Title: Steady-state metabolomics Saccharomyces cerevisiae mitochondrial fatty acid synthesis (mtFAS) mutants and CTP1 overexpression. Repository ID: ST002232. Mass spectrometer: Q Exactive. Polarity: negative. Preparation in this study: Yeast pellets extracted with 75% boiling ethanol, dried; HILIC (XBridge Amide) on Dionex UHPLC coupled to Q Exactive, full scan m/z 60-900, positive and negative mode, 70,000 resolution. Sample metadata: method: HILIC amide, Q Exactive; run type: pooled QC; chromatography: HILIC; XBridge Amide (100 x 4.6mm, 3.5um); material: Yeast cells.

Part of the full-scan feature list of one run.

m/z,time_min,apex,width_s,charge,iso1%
313.217,1.80,1.9e6,3,-,-
307.143,1.80,1.4e6,2,-,-
267.111,1.80,1.2e6,3,-,-
344.137,1.80,1.2e6,3,-,-
233.155,1.80,7.6e6,4,1,22
373.045,1.80,6.3e6,3,-,-
247.170,1.80,6.0e6,3,1,21
221.155,1.80,4.5e6,4,1,19
277.144,1.80,3.8e6,3,-,-
297.047,1.80,2.1e6,4,-,-
225.008,1.80,1.8e6,6,-,-
220.147,1.80,1.4e6,4,-,-
91.022,1.81,3.7e6,3,-,-
248.080,1.82,2.4e6,3,-,-
313.078,1.82,1.8e6,4,-,-
207.139,1.82,1.7e6,3,-,-
433.048,1.82,1.5e6,3,-,-
479.090,1.82,2.2e6,3,-,-
507.031,1.82,1.8e6,3,-,-
375.042,1.82,1.4e6,3,-,-
331.228,1.82,1.2e6,3,-,-
461.187,1.83,4.2e6,4,-,-
279.233,1.83,3.3e6,3,-,-
235.134,1.83,1.2e6,3,-,-
433.155,1.83,5.8e6,3,-,-
299.026,1.83,4.8e6,7,-,-
82.030,1.83,4.7e6,2,-,-
359.048,1.83,1.8e6,2,-,-
253.229,1.83,1.6e6,2,-,-
267.233,1.83,1.4e6,3,-,-
341.270,1.83,1.4e6,6,-,-
630.485,1.83,1.2e6,3,-,-
167.144,1.83,1.2e6,4,-,-
417.322,1.83,3.9e6,6,1,28
211.134,1.83,2.9e6,6,-,-
131.041,1.84,2.1e6,2,-,-
267.196,1.85,3.1e6,4,-,-
171.103,1.85,1.7e6,4,-,-
420.250,1.86,6.2e6,5,1,27
285.207,1.86,3.6e6,5,-,-
412.189,1.86,2.2e6,5,-,-
224.028,1.86,2.1e6,5,-,-
225.025,1.86,1.8e6,4,-,-
417.251,1.86,1.2e6,6,-,-
318.255,1.87,2.1e6,3,-,-
457.226,1.87,8.3e6,2,-,-
255.224,1.87,6.4e6,4,-,-
613.338,1.87,5.5e6,1,1,34
421.272,1.87,5.4e6,3,1,18
672.139,1.87,5.3e6,2,-,-
615.354,1.87,5.1e6,1,1,30
645.119,1.87,4.5e6,2,-,-
430.195,1.87,3.0e6,5,-,-
628.470,1.87,2.9e6,4,-,-
403.306,1.87,2.8e6,6,-,-
671.268,1.87,2.5e6,2,-,-
241.217,1.87,2.4e6,3,-,-
283.191,1.87,2.4e6,5,-,-
499.364,1.87,2.1e6,2,-,-
627.153,1.87,1.7e6,5,-,-
447.064,1.87,1.4e6,3,-,-
74.160,1.87,1.4e6,3,-,-
637.409,1.87,1.4e6,3,-,-
655.148,1.87,1.2e6,5,-,-
251.202,1.87,1.1e6,4,-,-
434.012,1.87,1.1e6,3,-,-
133.066,1.87,1.1e6,3,-,-
239.060,1.87,6.0e6,4,-,-
389.291,1.87,3.1e6,4,-,-
263.165,1.88,2.3e6,6,-,-
695.453,1.88,1.4e6,3,-,-
478.185,1.88,1.4e6,4,-,-
387.024,1.88,1.3e6,4,-,-
239.202,1.89,2.7e6,3,-,-
279.124,1.89,2.4e6,4,-,-
326.147,1.89,2.3e6,3,2,28
462.211,1.89,1.1e6,5,-,-
159.082,1.89,2.9e6,3,-,-
249.150,1.89,2.0e6,3,-,-
209.022,1.89,1.3e6,6,-,-
440.208,1.89,1.2e6,4,-,-
431.301,1.89,1.2e6,3,-,-
491.192,1.90,2.4e6,3,-,-
472.197,1.90,1.5e6,11,-,-
477.182,1.90,5.1e6,3,-,-
547.060,1.90,4.3e6,1,-,-
393.241,1.90,4.2e6,1,-,-
445.186,1.90,3.5e6,3,-,-
641.406,1.90,3.4e6,3,1,40
379.216,1.90,2.9e6,1,-,-
432.288,1.90,2.5e6,2,-,-
124.992,1.90,2.4e6,4,-,-
165.056,1.90,2.1e6,6,-,-
417.286,1.90,1.9e6,3,-,-
495.192,1.90,1.6e6,3,-,-
488.192,1.90,1.4e6,3,-,-
558.284,1.90,1.3e6,2,-,-
465.168,1.90,1.2e6,3,-,-
225.186,1.91,7.1e6,4,-,-
271.228,1.91,5.7e6,4,1,23
82.041,1.91,5.4e6,2,-,-
82.030,1.91,4.5e6,2,-,-
199.007,1.91,3.3e6,4,-,-
433.012,1.91,2.5e6,5,-,-
135.971,1.91,2.1e6,3,-,-
405.017,1.91,2.0e6,4,-,-
114.937,1.91,1.9e6,11,-,-
118.927,1.91,1.9e6,3,-,-
99.926,1.91,1.6e6,4,-,-
213.186,1.91,1.6e6,4,-,-
261.016,1.91,1.3e6,3,-,-
335.654,1.91,1.3e6,3,-,-
99.020,1.91,3.5e6,11,-,-
138.031,1.91,2.2e6,14,-,-
231.175,1.91,1.2e6,4,-,-
509.203,1.91,2.0e6,4,-,-
82.041,1.92,4.6e6,1,-,-
335.152,1.92,3.6e6,4,-,-
226.190,1.92,1.1e6,4,-,-
117.929,1.92,7.1e6,1,-,-
136.892,1.92,6.5e6,1,-,-
110.976,1.92,5.8e6,1,-,-
96.960,1.92,3.6e6,2,-,-
110.958,1.92,3.4e6,2,-,-
114.934,1.92,3.3e6,3,-,-
160.912,1.92,2.3e6,4,-,-
285.083,1.92,1.9e6,4,-,-
158.912,1.92,1.8e6,5,-,-
227.029,1.92,1.3e6,4,-,-
163.040,1.92,1.2e6,5,-,-
433.317,1.94,1.2e6,3,-,-
355.168,1.94,8.1e6,3,1,22
448.174,1.94,5.6e6,2,-,-
419.302,1.94,3.0e6,4,-,-
295.228,1.94,2.7e6,4,-,-
234.001,1.94,2.3e6,2,-,-
613.374,1.94,1.7e6,4,-,-
82.041,1.95,5.8e6,4,-,-
82.030,1.95,5.3e6,2,-,-
177.042,1.95,1.7e6,15,-,-
243.196,1.96,4.7e6,3,-,-
326.093,1.96,1.5e6,8,-,-
477.343,1.96,1.3e6,5,-,-
187.134,1.96,1.1e6,5,-,-
236.105,1.96,7.7e6,4,1,15
221.155,1.96,4.9e6,3,-,-
284.223,1.96,1.5e6,5,-,-
82.030,1.97,6.3e6,3,-,-
129.034,1.97,1.4e6,15,-,-
129.056,1.98,2.2e6,5,-,-
182.119,1.98,1.3e6,4,-,-
223.061,1.99,2.0e6,4,-,-
282.104,1.99,8.3e6,5,-,-
194.906,1.99,3.9e6,2,-,-
423.152,1.99,3.3e6,1,-,-
215.165,2.00,2.8e6,3,-,-
135.046,2.01,2.0e6,4,-,-
283.107,2.01,1.9e6,6,-,-
173.118,2.01,1.1e6,4,-,-
441.337,2.01,3.8e6,3,1,31
107.038,2.01,3.2e6,12,-,-
94.005,2.01,1.6e6,9,-,-
106.046,2.01,1.4e6,2,-,-
211.063,2.01,1.4e6,11,-,-
475.197,2.01,4.6e6,3,1,33
489.213,2.01,1.8e6,2,-,-
358.993,2.01,1.6e6,7,-,-
351.218,2.02,1.2e6,3,-,-
299.026,2.02,3.0e6,2,-,-
285.243,2.02,1.8e6,4,-,-
256.192,2.02,1.5e6,3,-,-
241.181,2.02,1.3e6,4,-,-
82.041,2.03,5.6e6,2,-,-
82.030,2.03,5.4e6,6,-,-
106.045,2.03,4.2e6,2,-,-
141.021,2.03,3.1e6,11,-,-
131.041,2.03,3.1e6,1,-,-
130.046,2.03,2.9e6,12,-,-
147.040,2.03,1.3e6,12,-,-
167.036,2.03,1.2e6,15,-,-
629.169,2.03,3.2e6,5,1,27
230.086,2.04,1.9e6,4,-,-
287.223,2.05,5.9e6,3,1,18
82.041,2.05,5.8e6,1,-,-
274.075,2.05,4.3e6,3,-,-
184.044,2.05,2.4e6,5,-,-
175.099,2.05,1.8e6,2,-,-
202.110,2.05,1.6e6,6,-,-
387.025,2.05,1.5e6,4,-,-
265.121,2.05,1.4e6,1,-,-
173.058,2.05,1.4e6,6,-,-
216.053,2.05,1.3e6,11,-,-
209.155,2.05,2.9e6,4,-,-
238.109,2.05,2.8e6,5,-,-
253.121,2.05,2.6e6,3,-,-
176.047,2.05,2.5e6,9,-,-
162.031,2.05,2.3e6,48,-,-
254.116,2.05,2.2e6,1,-,-
241.121,2.05,2.1e6,1,-,-
250.085,2.05,2.0e6,2,-,-
